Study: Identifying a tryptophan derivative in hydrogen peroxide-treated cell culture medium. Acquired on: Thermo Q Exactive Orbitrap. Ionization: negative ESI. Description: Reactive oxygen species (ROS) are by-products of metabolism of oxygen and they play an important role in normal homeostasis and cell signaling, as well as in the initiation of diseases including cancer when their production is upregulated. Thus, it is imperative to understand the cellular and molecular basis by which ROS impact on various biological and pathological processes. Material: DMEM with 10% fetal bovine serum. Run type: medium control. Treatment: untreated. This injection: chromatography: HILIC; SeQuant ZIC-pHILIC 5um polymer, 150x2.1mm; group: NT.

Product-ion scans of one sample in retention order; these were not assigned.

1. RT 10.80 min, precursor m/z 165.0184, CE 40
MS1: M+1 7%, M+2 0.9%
    53.4763   7
    61.1980   7
    98.6875   8
    100.5676   9
    108.9886   6
    121.0283   100

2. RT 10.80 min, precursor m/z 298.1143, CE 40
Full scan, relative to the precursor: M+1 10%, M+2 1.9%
    88.2467   44
    93.5291   38
    100.5967   36
    110.6929   43
    115.4420   42
    223.6979   100
    226.2707   55
    236.8943   44
    257.1711   39

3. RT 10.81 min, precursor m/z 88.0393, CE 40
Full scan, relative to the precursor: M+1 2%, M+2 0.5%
    52.1303   58
    84.1007   57
    88.0393   100

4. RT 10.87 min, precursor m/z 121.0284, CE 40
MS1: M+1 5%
    57.5292   88
    79.3495   91
    88.3070   83
    121.0282   100

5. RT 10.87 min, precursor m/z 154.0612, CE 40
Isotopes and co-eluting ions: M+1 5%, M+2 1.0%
    93.0447   44
    110.0711   11
    137.0343   33
    154.0611   100

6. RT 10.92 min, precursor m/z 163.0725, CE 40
    72.0335   7
    75.0118   12
    81.0499   7
    87.0523   11
    100.0554   43
    118.0788   10
    145.0493   33
    163.0727   100

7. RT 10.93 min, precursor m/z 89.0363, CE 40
    58.8989   22
    63.9604   20
    71.9424   24
    89.0364   100

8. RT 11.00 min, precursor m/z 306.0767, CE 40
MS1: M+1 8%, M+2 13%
    51.3086   13
    58.2316   14
    61.5346   12
    62.6997   16
    83.8624   13
    93.3476   14
    130.7854   12
    217.2349   100
    299.2398   14
    303.6347   20

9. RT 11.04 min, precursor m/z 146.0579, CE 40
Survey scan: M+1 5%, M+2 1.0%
    62.4538   54
    75.0205   58
    83.6032   52
    114.5395   58
    122.7210   45
    127.0945   48
    128.0471   100

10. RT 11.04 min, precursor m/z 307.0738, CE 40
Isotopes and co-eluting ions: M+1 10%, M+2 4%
    59.0273   21
    205.0357   22
    217.1926   100
    217.2184   53

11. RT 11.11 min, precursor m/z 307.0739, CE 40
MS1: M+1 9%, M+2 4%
    73.0482   14
    80.8944   14
    205.0221   16
    217.2293   100
    252.7503   19

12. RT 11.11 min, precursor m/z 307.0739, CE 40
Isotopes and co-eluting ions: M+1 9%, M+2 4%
    69.8874   25
    133.8867   29
    181.7810   27
    217.1911   100
    217.2180   91
    271.2339   30
    285.8777   25

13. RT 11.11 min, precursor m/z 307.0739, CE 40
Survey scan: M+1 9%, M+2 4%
    101.9432   13
    133.8831   19
    217.1869   100
    217.2126   38
    235.1061   18
    288.8238   16

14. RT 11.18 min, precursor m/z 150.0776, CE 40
    59.9989   28
    68.9593   26
    132.0671   100
    133.0512   31
    150.0772   84

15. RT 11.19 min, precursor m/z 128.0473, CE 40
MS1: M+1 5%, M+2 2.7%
    52.7935   47
    69.8374   43
    70.4078   46
    80.8345   45
    110.0370   57
    128.0473   100

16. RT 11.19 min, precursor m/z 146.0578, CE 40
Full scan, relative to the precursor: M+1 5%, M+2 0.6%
    73.4518   54
    95.3536   50
    103.0513   73
    106.5977   62
    115.4517   66
    129.0515   100

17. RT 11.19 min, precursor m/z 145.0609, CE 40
    58.3106   100
    112.4839   96

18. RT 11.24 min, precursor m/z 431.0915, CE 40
    123.9145   79
    133.8884   91
    152.8723   95
    187.0033   100
    198.1934   80

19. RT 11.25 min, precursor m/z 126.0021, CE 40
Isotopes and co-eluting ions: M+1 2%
    81.9521   100
    91.0085   12
    123.0776   14
    126.0019   87

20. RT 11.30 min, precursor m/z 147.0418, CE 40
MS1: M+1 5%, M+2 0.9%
    103.0520   100
    106.1281   3
    114.0340   3
    129.0311   52
    147.0420   21

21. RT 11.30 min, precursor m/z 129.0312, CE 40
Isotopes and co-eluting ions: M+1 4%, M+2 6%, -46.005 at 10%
    52.2747   32
    62.6787   41
    71.8771   30
    74.2922   30
    78.2914   36
    78.2993   32
    82.2929   32
    108.3074   34
    129.0311   100

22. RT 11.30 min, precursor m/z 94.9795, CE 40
    50.2801   11
    78.9579   100

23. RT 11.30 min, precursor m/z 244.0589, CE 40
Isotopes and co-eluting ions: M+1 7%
    68.2563   18
    118.7049   20
    126.2746   18
    218.5131   100

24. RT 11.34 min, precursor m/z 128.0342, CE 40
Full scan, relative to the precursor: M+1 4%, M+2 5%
    59.3838   21
    99.9467   21
    128.0344   100

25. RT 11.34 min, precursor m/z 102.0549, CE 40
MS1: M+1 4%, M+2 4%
    54.8951   51
    66.1715   54
    75.9891   47
    96.6359   54
    102.0551   100

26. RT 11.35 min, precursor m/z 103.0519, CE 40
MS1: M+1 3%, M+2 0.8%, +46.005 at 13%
    54.0484   38
    61.0781   35
    103.0521   100

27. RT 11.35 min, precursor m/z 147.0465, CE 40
    67.0078   2
    103.0519   100
    129.0311   53

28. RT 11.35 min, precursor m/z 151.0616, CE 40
    76.8876   14
    104.9426   16
    106.0685   100
    133.0513   36
    151.0614   24

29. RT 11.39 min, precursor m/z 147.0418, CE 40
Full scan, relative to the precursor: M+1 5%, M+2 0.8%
    84.9637   14
    103.0520   28
    104.0551   100
    130.0351   56

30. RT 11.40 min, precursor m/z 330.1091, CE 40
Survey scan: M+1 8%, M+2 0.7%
    100.3867   13
    149.7330   14
    157.1349   19
    160.7455   15
    216.8824   100

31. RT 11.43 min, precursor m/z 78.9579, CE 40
    52.9348   4
    61.3303   4
    74.8425   4
    78.9579   100

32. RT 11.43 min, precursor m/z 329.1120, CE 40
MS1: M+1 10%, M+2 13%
    56.6177   29
    62.7757   29
    66.7995   31
    95.1648   33
    173.7962   38
    221.8552   100

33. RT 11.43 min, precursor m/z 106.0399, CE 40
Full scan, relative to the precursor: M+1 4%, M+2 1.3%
    61.0820   37
    61.1349   38
    65.0131   100
    76.8362   35

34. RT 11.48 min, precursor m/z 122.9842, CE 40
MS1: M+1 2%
    62.7014   6
    66.6353   6
    69.8349   5
    78.9579   100
    82.6305   5
    88.3852   5
    99.5052   5
    110.1256   5

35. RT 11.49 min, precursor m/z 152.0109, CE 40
    78.9579   100
    96.9688   41
    107.0655   90
    120.9057   10
    134.0481   49

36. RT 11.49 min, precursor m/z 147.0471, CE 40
    55.0078   3
    55.9501   3
    103.0520   100
    129.0312   46

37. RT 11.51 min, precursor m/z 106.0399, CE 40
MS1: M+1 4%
    69.8380   57
    106.0399   100

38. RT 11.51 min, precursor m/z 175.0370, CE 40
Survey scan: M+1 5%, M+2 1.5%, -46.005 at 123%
    59.0126   22
    59.0257   39
    89.0306   19
    89.0363   100
    133.8897   17
    175.0368   17

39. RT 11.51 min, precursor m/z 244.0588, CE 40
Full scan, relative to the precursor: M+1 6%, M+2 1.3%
    71.1963   8
    73.2671   11
    88.3896   10
    113.7652   9
    119.5968   10
    186.9983   10
    191.2451   10
    215.7850   100

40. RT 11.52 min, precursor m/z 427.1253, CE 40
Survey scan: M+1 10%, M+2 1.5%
    92.3426   32
    221.0824   100
    321.9900   32
    353.5322   38
    398.8795   33

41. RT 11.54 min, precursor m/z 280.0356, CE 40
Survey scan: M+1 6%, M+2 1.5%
    51.3094   76
    56.5496   64
    87.6373   63
    88.3515   70
    100.5651   100
    118.6087   64
    119.8029   64
    133.4521   62
    186.9996   83
    223.5862   79
    223.6066   87
    250.0493   68

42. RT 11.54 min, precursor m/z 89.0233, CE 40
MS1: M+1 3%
    66.4478   93
    66.6402   91
    67.6483   100
    74.2512   96
    77.0380   98

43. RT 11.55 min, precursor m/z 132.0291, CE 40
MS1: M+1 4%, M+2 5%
    55.0106   21
    71.0123   22
    88.0392   100
    115.0035   27
    132.0300   32

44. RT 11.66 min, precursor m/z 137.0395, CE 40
    74.0230   20
    92.0463   100
    119.0162   21
    119.0288   6
    137.0393   30

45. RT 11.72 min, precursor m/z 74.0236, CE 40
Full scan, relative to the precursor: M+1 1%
    74.0236   100

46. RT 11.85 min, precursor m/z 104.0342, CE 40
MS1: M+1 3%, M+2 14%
    61.8972   5
    61.9621   5
    72.0079   51
    74.0236   100
    104.0342   26

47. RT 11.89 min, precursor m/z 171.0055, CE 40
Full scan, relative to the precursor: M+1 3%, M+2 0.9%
    78.9579   100
    96.9684   5
    133.8873   4
    171.0060   14

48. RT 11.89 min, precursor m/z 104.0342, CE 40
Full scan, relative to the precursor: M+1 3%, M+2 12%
    50.2711   14
    50.8822   13
    51.3100   14
    60.4612   12
    62.6793   13
    71.9608   13
    73.0048   48
    75.0206   100
    77.6359   15
    79.8020   12
    100.8438   18

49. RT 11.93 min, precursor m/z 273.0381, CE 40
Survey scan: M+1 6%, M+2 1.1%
    50.1268   16
    63.7124   15
    106.5378   17
    115.4448   24
    153.6080   18
    165.5655   19
    173.2179   17
    192.9302   18
    217.8600   100

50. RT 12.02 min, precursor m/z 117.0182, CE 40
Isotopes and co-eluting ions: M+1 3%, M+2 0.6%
    59.9997   9
    73.0284   100
    99.0076   15
    117.0182   18

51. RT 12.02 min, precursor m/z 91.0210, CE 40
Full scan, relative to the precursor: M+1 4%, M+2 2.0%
    59.9662   16
    61.0708   8
    74.9896   100
    75.9608   12

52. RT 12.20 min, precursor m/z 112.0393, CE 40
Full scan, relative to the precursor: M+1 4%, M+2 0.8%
    52.3973   89
    54.2131   90
    87.5263   89
    94.3032   100
    96.7860   100
    107.0893   97

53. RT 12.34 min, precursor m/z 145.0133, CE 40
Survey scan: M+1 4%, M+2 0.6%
    53.4555   68
    58.2121   68
    62.6776   100
    100.5643   86
    133.8837   84

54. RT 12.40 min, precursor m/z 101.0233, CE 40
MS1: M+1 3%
    73.5147   94
    74.7971   100
    92.2042   99

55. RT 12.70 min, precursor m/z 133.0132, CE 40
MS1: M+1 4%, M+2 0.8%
    71.0127   62
    72.9921   19
    86.8829   9
    115.0026   100
    133.0133   29

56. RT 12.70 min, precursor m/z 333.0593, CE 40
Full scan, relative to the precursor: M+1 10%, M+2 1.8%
    51.5957   47
    64.4279   55
    69.1869   57
    70.2843   50
    73.5844   58
    74.8521   51
    86.1514   57
    115.4463   61
    186.9892   58
    187.6814   58
    191.6197   54
    222.6942   100
    222.7160   53

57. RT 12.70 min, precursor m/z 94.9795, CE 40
    67.3765   6
    77.5777   6
    78.9579   100
    78.9656   13
    88.5480   6
    90.4125   6

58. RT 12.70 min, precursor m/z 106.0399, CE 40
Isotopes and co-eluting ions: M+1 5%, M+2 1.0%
    51.3091   20
    65.0134   100
    72.6371   15

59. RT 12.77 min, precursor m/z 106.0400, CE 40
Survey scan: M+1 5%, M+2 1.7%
    51.3094   20
    54.1068   19
    54.5051   19
    65.3544   18
    70.5730   20
    78.2962   24
    106.0401   100

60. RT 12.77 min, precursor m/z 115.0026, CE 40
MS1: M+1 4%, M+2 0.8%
    56.5679   83
    70.1559   87
    71.0127   100
    99.9530   89
    105.7232   81

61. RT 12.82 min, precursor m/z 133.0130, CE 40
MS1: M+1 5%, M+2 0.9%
    71.0126   31
    72.0161   79
    97.8930   29
    116.0058   100

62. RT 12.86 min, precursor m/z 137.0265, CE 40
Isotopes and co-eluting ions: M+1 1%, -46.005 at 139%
    60.0599   43
    61.9454   37
    62.0952   43
    74.0229   73
    76.9319   36
    119.0160   100

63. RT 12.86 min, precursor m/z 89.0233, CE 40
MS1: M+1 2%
    55.6137   83
    73.7268   100

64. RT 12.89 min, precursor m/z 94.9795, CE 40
    51.3091   2
    76.9689   100
    78.2948   2
    94.9795   44

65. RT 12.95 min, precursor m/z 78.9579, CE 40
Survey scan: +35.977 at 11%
    54.2635   7
    55.4427   6
    73.9709   6
    78.9579   100

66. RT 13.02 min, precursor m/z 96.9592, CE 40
    78.9579   100
    79.9562   2
    96.9589   14

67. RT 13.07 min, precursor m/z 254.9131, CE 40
    50.7191   32
    53.1775   32
    55.6898   31
    56.2590   38
    57.4012   30
    60.1596   30
    60.2769   33
    60.8619   34
    64.4334   34
    126.4616   34
    204.0369   36
    220.9907   100

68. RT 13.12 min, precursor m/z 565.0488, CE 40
    75.0929   8
    78.9579   23
    187.0020   10
    214.9112   100
    214.9371   27
    295.0830   9
    323.0271   10
    348.8609   8
    426.1336   8
    541.3106   8
    565.0475   25

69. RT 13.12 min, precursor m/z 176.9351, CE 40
    78.9579   100
    96.8644   6
    158.9246   23
    176.9348   17

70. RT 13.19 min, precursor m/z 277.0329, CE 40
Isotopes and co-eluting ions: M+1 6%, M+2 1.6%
    58.6190   13
    63.0385   13
    68.7294   13
    169.2931   16
    217.7762   100
    261.0643   18

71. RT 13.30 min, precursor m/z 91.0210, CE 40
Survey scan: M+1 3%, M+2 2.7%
    59.9660   22
    74.9895   100
    75.9610   16
    88.8787   11

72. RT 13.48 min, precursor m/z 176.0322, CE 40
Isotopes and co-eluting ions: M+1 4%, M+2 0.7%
    89.0362   28
    126.8873   10
    133.0263   100
    157.1347   12

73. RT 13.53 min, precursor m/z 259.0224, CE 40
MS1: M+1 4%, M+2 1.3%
    60.8995   17
    98.1127   20
    218.1449   100
    226.2871   19

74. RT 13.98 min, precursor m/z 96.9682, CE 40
    72.7945   3
    78.9578   100
    79.9562   29

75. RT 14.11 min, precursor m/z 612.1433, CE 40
    57.9566   19
    214.7700   100
    226.2702   26
    612.1406   30

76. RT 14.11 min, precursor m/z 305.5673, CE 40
    76.9864   13
    101.0313   13
    157.1329   19
    217.2735   100

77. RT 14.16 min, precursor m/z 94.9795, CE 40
    51.6416   2
    56.5676   3
    64.4030   2
    76.9688   100
    94.9794   48

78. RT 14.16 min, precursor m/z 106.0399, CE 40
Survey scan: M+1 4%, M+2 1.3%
    58.3072   41
    67.6470   44
    69.8357   49
    106.0399   100

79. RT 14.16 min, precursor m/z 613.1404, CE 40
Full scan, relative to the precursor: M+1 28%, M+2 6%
    214.7637   100
    253.7344   13
    279.3366   20
    386.7195   13
    461.7813   19
    525.6796   14
    613.1464   20

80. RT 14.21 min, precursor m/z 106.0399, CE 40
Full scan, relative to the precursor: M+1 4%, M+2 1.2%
    54.9357   23
    62.6783   25
    65.0134   100
    79.5555   24
    88.3068   28

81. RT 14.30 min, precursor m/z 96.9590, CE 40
    72.7899   1
    72.7943   1
    78.9579   29
    79.9562   15
    96.9590   100

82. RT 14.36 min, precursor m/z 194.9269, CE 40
    51.3096   7
    56.5679   6
    78.2956   6
    94.5067   6
    96.9590   100
    100.5234   7
    100.5632   7
    116.2759   6
    136.3248   7
    140.3274   7

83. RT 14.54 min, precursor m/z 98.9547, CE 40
    50.9118   7
    81.9519   17
    98.9549   100

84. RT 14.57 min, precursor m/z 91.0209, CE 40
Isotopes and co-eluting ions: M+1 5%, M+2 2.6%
    59.9662   15
    74.9897   100
    75.9608   19
    91.0207   15

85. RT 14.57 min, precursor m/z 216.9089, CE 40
    61.1170   15
    62.6806   20
    66.0634   15
    69.8363   17
    96.9591   100
    100.5649   23
    100.6117   17
    129.8181   15
    133.8869   21
    155.4250   15

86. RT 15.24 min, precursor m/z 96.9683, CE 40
    56.1048   3
    62.6776   3
    65.5687   3
    69.1108   3
    78.9579   100
    79.9562   28

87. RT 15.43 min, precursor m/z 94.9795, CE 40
    76.9689   100
    94.9795   41

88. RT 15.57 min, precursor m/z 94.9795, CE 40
    66.6643   4
    78.9579   100
    79.9562   24

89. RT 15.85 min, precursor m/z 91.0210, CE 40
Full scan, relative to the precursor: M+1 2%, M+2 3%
    59.9659   16
    74.9896   100
    75.9611   21
    91.0206   10

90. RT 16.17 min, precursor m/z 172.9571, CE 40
    51.3089   8
    54.2679   6
    61.8449   6
    88.7748   6
    98.7967   7
    141.6633   5
    151.5604   7
    154.9465   100
    172.9574   17

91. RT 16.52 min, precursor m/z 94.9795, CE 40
    50.8210   5
    62.7651   4
    76.2662   5
    78.9579   100
    79.9561   19
